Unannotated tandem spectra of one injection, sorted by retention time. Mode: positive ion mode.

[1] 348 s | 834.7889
ions = {86.098: 24, 101.067: 11, 102.055: 23, 116.069: 10, 120.082: 100, 129.105: 25, 130.063: 12, 133.060: 11, 136.073: 41, 137.075: 10, 159.088: 38, 186.080: 11, 197.126: 14, 200.139: 14, 201.122: 22, 210.094: 11, 211.144: 14, 215.137: 10, 228.132: 33, 244.088: 13, 259.097: 13, 316.143: 11, 341.203: 13, 343.155: 12, 369.212: 19, 379.758: 11, 464.277: 11, 488.215: 10}

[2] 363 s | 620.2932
ions = {248.976: 4, 268.983: 5, 269.937: 5, 289.941: 8, 291.944: 6, 329.957: 5, 331.953: 10, 333.946: 6, 351.960: 9, 373.961: 5, 393.971: 20, 395.962: 8, 413.977: 18, 415.972: 18, 455.986: 24, 457.976: 4, 475.994: 27, 477.989: 42, 478.985: 5, 539.922: 6, 540.006: 100, 541.006: 8, 558.017: 37, 559.023: 5}

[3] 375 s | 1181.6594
ions = {184.073: 7, 361.276: 4, 494.321: 100, 495.323: 29, 496.324: 7, 516.309: 13, 517.298: 4, 518.325: 5}

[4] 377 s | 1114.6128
ions = {184.075: 6, 207.997: 4, 361.270: 28, 362.277: 6, 385.270: 17, 386.276: 7, 476.312: 6, 494.322: 100, 495.327: 26, 570.289: 7}

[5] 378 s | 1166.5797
ions = {191.179: 4, 203.178: 5, 260.047: 10, 269.227: 6, 304.082: 5, 361.272: 100, 362.234: 8, 362.276: 21, 363.277: 9, 385.268: 9, 494.322: 5, 502.303: 4, 524.274: 5, 544.341: 4, 546.276: 50, 547.286: 19, 548.271: 15, 646.335: 5, 664.355: 8, 665.266: 5, 666.283: 4}

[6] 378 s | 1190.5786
ions = {99.059: 5, 159.087: 8, 169.136: 4, 171.099: 5, 269.224: 5, 317.118: 4, 342.213: 4, 361.276: 28, 362.278: 6, 385.273: 100, 386.270: 17, 387.266: 5, 479.213: 5, 502.309: 5, 503.310: 5, 526.287: 7, 548.245: 4, 549.281: 5, 568.268: 9, 569.274: 6, 570.289: 38, 571.282: 16, 603.296: 5, 604.309: 4, 622.047: 5, 664.349: 15, 671.355: 5, 688.345: 9}

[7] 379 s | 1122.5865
ions = {361.272: 100, 362.276: 19, 385.273: 4, 502.293: 53, 503.295: 10, 504.298: 4}

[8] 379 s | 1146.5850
ions = {361.273: 7, 385.273: 100, 386.279: 26, 387.281: 5, 502.292: 5, 524.274: 13, 526.292: 99, 527.296: 24, 528.299: 5}

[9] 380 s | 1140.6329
ions = {184.073: 50, 520.338: 100, 521.341: 30, 522.344: 7}

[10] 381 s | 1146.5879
ions = {184.073: 100, 185.076: 13, 186.080: 4, 270.226: 7, 385.273: 17, 386.279: 4, 520.268: 6, 520.340: 71, 521.341: 57, 522.278: 6, 522.347: 40, 523.335: 8, 526.308: 14, 527.303: 4, 542.314: 5}

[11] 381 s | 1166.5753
ions = {88.040: 7, 106.049: 8, 155.007: 9, 184.074: 77, 185.079: 5, 203.178: 7, 260.054: 6, 269.228: 7, 287.240: 12, 288.241: 7, 361.275: 31, 362.278: 5, 374.276: 5, 441.242: 12, 520.340: 55, 521.341: 15, 528.277: 10, 529.275: 8, 530.268: 6, 542.246: 6, 542.320: 43, 543.327: 7, 544.339: 58, 545.349: 8, 546.283: 100, 546.356: 6, 547.285: 15, 548.290: 8}

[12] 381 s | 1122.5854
ions = {86.096: 6, 98.982: 5, 102.058: 6, 136.078: 5, 169.091: 6, 184.074: 100, 185.057: 8, 229.102: 5, 245.141: 6, 329.138: 6, 361.276: 13, 500.258: 6, 502.307: 10, 503.284: 5, 504.310: 5, 520.279: 5, 520.337: 53, 521.344: 14, 522.340: 5, 542.334: 14, 543.329: 6, 545.377: 5, 546.316: 5, 547.275: 5, 548.359: 6, 570.272: 6, 643.281: 6}

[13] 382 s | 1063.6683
ions = {184.072: 90, 185.075: 5, 520.339: 100, 521.342: 27, 522.347: 4, 544.338: 73, 545.342: 22, 546.343: 4, 1063.671: 42}

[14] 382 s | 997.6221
ions = {184.072: 72, 494.326: 6, 520.258: 4, 520.339: 100, 521.341: 29, 522.338: 5}

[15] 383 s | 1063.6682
ions = {184.074: 100, 185.078: 9, 520.337: 57, 521.341: 11, 526.293: 5, 544.335: 59, 545.342: 12, 568.338: 11, 1063.663: 13}

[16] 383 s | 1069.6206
ions = {184.072: 100, 185.075: 4, 385.274: 7, 502.290: 23, 526.293: 27, 527.291: 7, 544.337: 96, 545.341: 36, 546.346: 8, 566.319: 7, 568.338: 92, 569.342: 32, 570.341: 6}

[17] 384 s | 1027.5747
ions = {184.073: 4, 361.272: 18, 362.274: 6, 385.273: 22, 386.279: 7, 484.278: 9, 502.290: 69, 503.294: 20, 504.292: 4, 508.282: 12, 524.280: 6, 526.291: 100, 527.295: 32, 528.294: 5}

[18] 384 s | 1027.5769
ions = {120.082: 8, 173.020: 6, 184.075: 21, 216.062: 8, 217.078: 5, 269.220: 9, 287.235: 8, 354.286: 6, 361.268: 39, 362.287: 9, 385.270: 34, 386.282: 19, 484.238: 7, 484.276: 14, 485.289: 5, 502.291: 100, 503.296: 20, 504.297: 9, 505.249: 6, 508.278: 25, 509.284: 11, 524.273: 25, 525.266: 6, 526.288: 96, 527.296: 34, 528.294: 7, 548.270: 6, 566.320: 5}

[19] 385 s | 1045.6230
ions = {104.107: 5, 119.045: 4, 133.081: 5, 175.135: 5, 184.072: 75, 185.070: 5, 298.163: 5, 313.270: 8, 340.200: 4, 361.272: 20, 370.247: 5, 385.267: 6, 478.286: 7, 502.290: 45, 503.289: 8, 520.263: 6, 520.340: 100, 521.341: 34, 522.346: 5, 524.272: 9, 542.244: 5, 542.317: 15, 544.336: 86, 545.342: 27, 546.335: 9, 548.268: 10, 566.362: 5, 568.331: 8}

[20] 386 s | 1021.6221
ions = {104.111: 5, 124.995: 4, 159.092: 4, 173.124: 4, 184.070: 24, 356.182: 5, 520.297: 21, 520.339: 100, 521.344: 27, 544.343: 8, 545.348: 5}

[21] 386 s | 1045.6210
ions = {104.107: 21, 105.110: 4, 184.074: 23, 185.078: 6, 520.340: 100, 521.342: 100, 522.345: 51, 523.347: 16, 544.339: 10, 1040.678: 12, 1041.677: 23, 1042.682: 11}

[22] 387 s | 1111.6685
ions = {104.106: 11, 184.072: 8, 544.338: 100, 545.341: 31, 546.343: 5, 568.338: 99, 569.342: 32, 570.345: 5, 1111.671: 72}

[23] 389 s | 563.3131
ions = {86.093: 7, 104.106: 94, 105.111: 13, 146.969: 5, 149.133: 5, 178.165: 4, 184.075: 56, 203.157: 6, 217.001: 4, 240.100: 8, 241.100: 7, 252.952: 4, 284.001: 5, 297.158: 5, 479.224: 4, 507.247: 100, 520.346: 6, 521.213: 5, 526.331: 11, 527.267: 4, 550.342: 6, 563.313: 12}

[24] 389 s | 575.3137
ions = {104.106: 20, 155.009: 20, 184.071: 10, 239.241: 4, 313.273: 100, 314.277: 18, 315.276: 4, 393.235: 7}

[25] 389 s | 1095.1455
ions = {183.113: 4, 520.338: 100, 521.348: 20, 522.345: 5, 542.319: 14, 544.339: 29, 566.322: 9, 567.329: 5, 568.346: 10, 569.339: 5, 590.320: 8, 591.333: 5, 1092.653: 4}

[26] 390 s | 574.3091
ions = {98.983: 8, 104.105: 7, 124.999: 8, 155.010: 23, 173.020: 7, 184.072: 95, 185.075: 35, 186.079: 17, 239.240: 4, 313.273: 100, 314.276: 23, 335.073: 5}

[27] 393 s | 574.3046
ions = {98.982: 13, 155.012: 28, 156.017: 4, 173.019: 9, 184.072: 39, 185.077: 8, 186.081: 7, 239.236: 10, 261.042: 9, 313.274: 100, 314.277: 24, 387.292: 5}

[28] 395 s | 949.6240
ions = {184.073: 87, 185.077: 7, 454.291: 4, 478.334: 4, 496.338: 100, 497.342: 28, 498.347: 5}

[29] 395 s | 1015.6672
ions = {104.109: 12, 119.074: 6, 146.979: 7, 147.070: 6, 159.094: 7, 184.048: 8, 184.073: 100, 288.125: 5, 450.182: 5, 454.287: 7, 455.295: 9, 459.249: 9, 478.319: 8, 494.323: 8, 496.335: 53, 497.340: 13, 502.349: 7, 518.320: 55, 519.329: 19, 520.342: 53, 521.334: 10, 546.355: 15, 568.340: 15, 657.281: 6, 844.431: 10, 1013.654: 6, 1013.691: 8, 1015.656: 16}

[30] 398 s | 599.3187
ions = {97.063: 5, 98.979: 10, 109.104: 7, 121.098: 5, 125.134: 5, 127.112: 6, 136.123: 6, 142.957: 6, 151.150: 4, 155.011: 11, 172.952: 6, 184.076: 5, 261.040: 8, 265.259: 8, 312.978: 5, 317.059: 5, 339.286: 100, 340.295: 23, 341.293: 7, 384.873: 5, 390.200: 5, 434.902: 5, 596.296: 5}

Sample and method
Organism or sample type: Mus musculus
MS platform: maXis
Study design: Mouse liver extracts from antibiotic-treated mice that were gavaged with bile acids (glycocholic, taurocholic and amino acid-conjugated cholic acids). The study looks at bile acid conjugates in the liver.
This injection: treatment: antibiotics and bile acid gavage; material: liver
Data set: Antibiotic Mice Liver data
